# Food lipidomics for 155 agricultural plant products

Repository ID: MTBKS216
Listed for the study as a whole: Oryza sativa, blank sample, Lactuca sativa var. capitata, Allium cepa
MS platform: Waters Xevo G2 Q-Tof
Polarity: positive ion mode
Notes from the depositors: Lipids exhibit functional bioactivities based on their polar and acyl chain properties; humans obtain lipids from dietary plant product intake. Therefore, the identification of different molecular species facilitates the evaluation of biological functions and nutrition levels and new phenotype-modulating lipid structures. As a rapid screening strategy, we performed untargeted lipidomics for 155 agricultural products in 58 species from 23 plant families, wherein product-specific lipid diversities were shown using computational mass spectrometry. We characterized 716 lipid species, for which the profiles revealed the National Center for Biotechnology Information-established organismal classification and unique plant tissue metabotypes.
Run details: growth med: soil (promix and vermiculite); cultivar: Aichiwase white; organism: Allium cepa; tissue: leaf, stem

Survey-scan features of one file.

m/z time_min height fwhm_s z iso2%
171.151 10.64 3.3e2 3 - -
690.503 10.64 7.1e2 9 - -
167.037 10.64 3.4e2 2 - -
894.539 10.64 3.1e2 7 - -
1219.043 10.64 3.0e2 3 - -
188.957 10.64 7.6e2 21 - -
926.886 10.65 6.6e2 2 - -
936.897 10.65 4.2e2 3 - -
111.091 10.65 3.9e2 10 - -
882.869 10.65 3.3e2 3 - -
427.373 10.65 3.0e2 5 - -
893.534 10.65 6.2e2 2 - -
338.346 10.65 4.6e2 4 - -
219.176 10.65 2.8e2 4 - -
893.551 10.66 4.6e2 8 - -
190.958 10.66 6.7e2 11 - -
937.886 10.66 3.0e2 4 - -
867.862 10.67 6.7e2 2 - -
926.872 10.67 6.5e2 5 1 -
955.736 10.67 5.8e2 2 - -
907.895 10.67 4.5e2 6 1 -
878.863 10.67 3.6e2 1 - -
979.892 10.67 3.0e2 3 - -
149.930 10.67 1.2e3 12 - -
636.647 10.67 8.6e2 6 - -
620.618 10.67 4.0e2 2 - -
1218.962 10.67 3.1e2 3 - -
689.487 10.67 2.8e2 3 - -
1215.904 10.68 5.7e2 2 - -
758.574 10.68 4.7e2 4 - -
450.346 10.69 4.3e2 3 - -
954.730 10.69 3.5e2 6 - -
714.518 10.69 3.3e2 5 - -
619.619 10.70 1.1e3 4 - -
871.586 10.70 1.0e3 5 - -
869.812 10.70 4.0e2 4 - -
906.887 10.71 1.2e3 6 - -
979.868 10.71 1.2e3 5 - -
905.877 10.71 1.1e3 7 - -
139.123 10.71 6.8e2 2 - -
915.888 10.71 4.7e2 6 - -
956.739 10.71 3.1e2 5 - -
279.155 10.72 4.0e2 11 - -
1128.069 10.73 1.2e3 7 1 -
241.199 10.73 3.2e2 4 - -
907.909 10.73 3.0e2 3 - -
978.871 10.75 1.1e3 6 - -
149.026 10.75 8.3e2 2 - -
536.435 10.75 5.6e2 4 - -
118.087 10.75 3.9e2 7 - -
183.148 10.75 4.4e2 3 - -
955.746 10.75 4.4e2 2 - -
953.737 10.75 3.7e2 4 - -
955.701 10.75 3.2e2 3 - -
716.505 10.75 2.9e2 2 - -
688.507 10.76 3.7e2 1 - -
916.869 10.76 3.3e2 2 - -
988.939 10.76 2.9e2 3 - -
892.560 10.77 4.4e2 2 - -
118.085 10.77 2.9e2 4 - -
1127.097 10.78 6.4e2 2 - -
1233.119 10.78 6.3e2 2 - -
690.518 10.78 5.2e2 3 - -
188.961 10.78 5.8e2 3 - -
712.494 10.78 4.1e2 2 - -
893.534 10.79 6.2e2 2 - -
714.508 10.79 5.6e2 5 - -
979.906 10.79 4.9e2 2 - -
1128.050 10.79 4.6e2 1 - -
167.032 10.79 3.8e2 2 - -
199.172 10.79 3.3e2 2 - -
979.841 10.79 2.9e2 2 - -
147.931 10.79 1.1e3 9 - -
392.293 10.80 5.1e2 2 - -
694.740 10.80 5.0e2 2 - -
894.551 10.80 4.4e2 4 - -
688.497 10.80 3.9e2 1 - -
872.588 10.80 6.8e2 7 - -
125.105 10.81 3.6e2 1 - -
719.457 10.81 2.8e2 3 - -
989.943 10.81 2.8e2 2 - -
170.128 10.81 1.6e3 15 - -
872.568 10.81 7.5e2 6 - -
338.343 10.81 6.5e2 3 - -
893.545 10.81 5.5e2 4 - -
241.207 10.82 3.5e2 3 - -
111.090 10.82 3.4e2 5 - -
871.595 10.82 6.9e2 2 - -
988.953 10.82 5.3e2 1 - -
1235.104 10.82 3.9e2 5 - -
129.102 10.82 4.5e2 4 - -
917.904 10.82 4.2e2 3 - -
908.518 10.82 2.9e2 2 - -
536.436 10.83 3.4e2 1 - -
695.766 10.83 3.2e2 3 - -
118.082 10.83 2.8e2 2 - -
690.486 10.83 3.6e2 3 - -
697.471 10.83 2.9e2 1 - -
691.530 10.84 2.7e2 4 - -
1233.105 10.85 8.0e2 3 - -
690.518 10.85 7.7e2 2 - -
914.868 10.85 5.9e2 2 - -
714.512 10.85 5.0e2 4 - -
392.284 10.85 3.7e2 2 - -
171.149 10.85 5.0e2 3 - -
279.161 10.86 4.0e2 3 - -
690.496 10.86 8.3e2 1 - -
893.528 10.86 5.6e2 2 1 -
171.132 10.86 4.1e2 2 - -
995.928 10.87 1.0e3 2 - -
782.575 10.87 4.5e2 5 - -
1045.776 10.87 8.3e2 2 - -
918.888 10.87 3.2e2 3 - -
1044.940 10.87 3.1e2 2 - -
1044.964 10.88 4.4e2 2 - -
982.916 10.88 3.6e2 2 - -
871.557 10.88 8.0e2 2 - -
677.703 10.88 6.9e2 2 - -
241.200 10.88 3.3e2 6 - -
169.131 10.88 3.0e2 3 - -
129.101 10.88 5.7e2 1 - -
893.568 10.88 4.9e2 2 - -
996.923 10.89 1.0e3 3 1 -
1045.763 10.89 8.8e2 2 - -
171.146 10.89 5.8e2 3 - -
167.036 10.89 3.7e2 3 - -
960.857 10.89 2.7e2 2 - -
392.288 10.89 7.2e2 2 - -
997.958 10.89 3.5e2 3 1 -
118.087 10.89 3.1e2 4 - -
537.441 10.89 3.1e2 3 - -
688.494 10.89 3.0e2 3 - -
696.766 10.89 3.0e2 1 - -
904.884 10.90 1.0e3 4 - -
190.957 10.90 8.7e2 8 - -
1043.777 10.90 6.3e2 2 1 -
759.570 10.90 3.0e2 4 - -
183.148 10.91 7.6e2 1 - -
130.047 10.91 6.1e2 2 - -
688.508 10.91 3.7e2 3 1 -
536.441 10.91 3.5e2 8 - -
715.508 10.91 3.1e2 2 - -
996.937 10.92 7.4e2 4 - -
872.573 10.92 6.2e2 3 - -
688.483 10.92 4.0e2 2 - -
149.931 10.92 1.0e3 10 - -
997.925 10.92 5.3e2 1 - -
111.089 10.92 3.9e2 2 - -
758.555 10.92 3.3e2 2 - -
871.552 10.92 7.8e2 2 - -
1044.760 10.92 6.8e2 1 - -
995.920 10.92 6.6e2 3 - -
111.093 10.92 5.5e2 2 - -
1046.793 10.92 3.0e2 1 1 -
241.210 10.92 2.9e2 2 - -
905.884 10.93 1.1e3 3 1 -
982.930 10.93 4.7e2 1 - -
167.033 10.93 3.9e2 2 - -
696.745 10.93 3.2e2 4 - -
914.855 10.93 1.1e3 4 - -
720.759 10.93 4.8e2 5 - -
758.585 10.93 4.6e2 2 - -
905.909 10.94 4.7e2 5 - -
871.571 10.94 1.0e3 9 - -
905.868 10.94 4.7e2 5 - -
1247.061 10.94 4.3e2 5 - -
1043.742 10.94 3.0e2 2 - -
914.897 10.95 7.8e2 2 - -
872.590 10.95 7.1e2 2 - -
279.159 10.95 3.4e2 2 - -
982.916 10.95 4.0e2 2 - -
338.343 10.96 5.6e2 8 - -
714.511 10.96 4.7e2 3 - -
169.128 10.96 4.6e2 1 - -
957.930 10.96 4.1e2 1 - -
759.561 10.96 3.0e2 3 - -
427.381 10.96 2.7e2 4 - -
981.941 10.96 4.1e2 2 - -
188.954 10.97 5.9e2 3 - -
241.200 10.97 2.8e2 4 - -
677.722 10.97 3.4e2 3 - -
149.023 10.98 1.2e3 20 - -
893.548 10.98 5.7e2 2 1 -
537.444 10.98 4.0e2 2 - -
1046.761 10.98 5.1e2 2 - -
207.158 10.99 5.0e2 3 - -
758.575 10.99 4.8e2 2 - -
199.169 10.99 3.0e2 2 - -
1248.073 10.99 4.0e2 2 - -
758.566 11.00 5.0e2 1 - -
149.926 11.01 7.0e2 2 - -
171.147 11.01 4.4e2 3 - -
716.526 11.01 2.9e2 2 - -
852.856 11.02 5.8e2 1 - -
241.202 11.02 3.8e2 4 - -
190.955 11.02 7.2e2 5 - -
872.577 11.02 4.9e2 2 - -
893.574 11.02 3.7e2 1 1 -
688.473 11.02 2.8e2 1 - -
147.929 11.03 1.0e3 7 - -
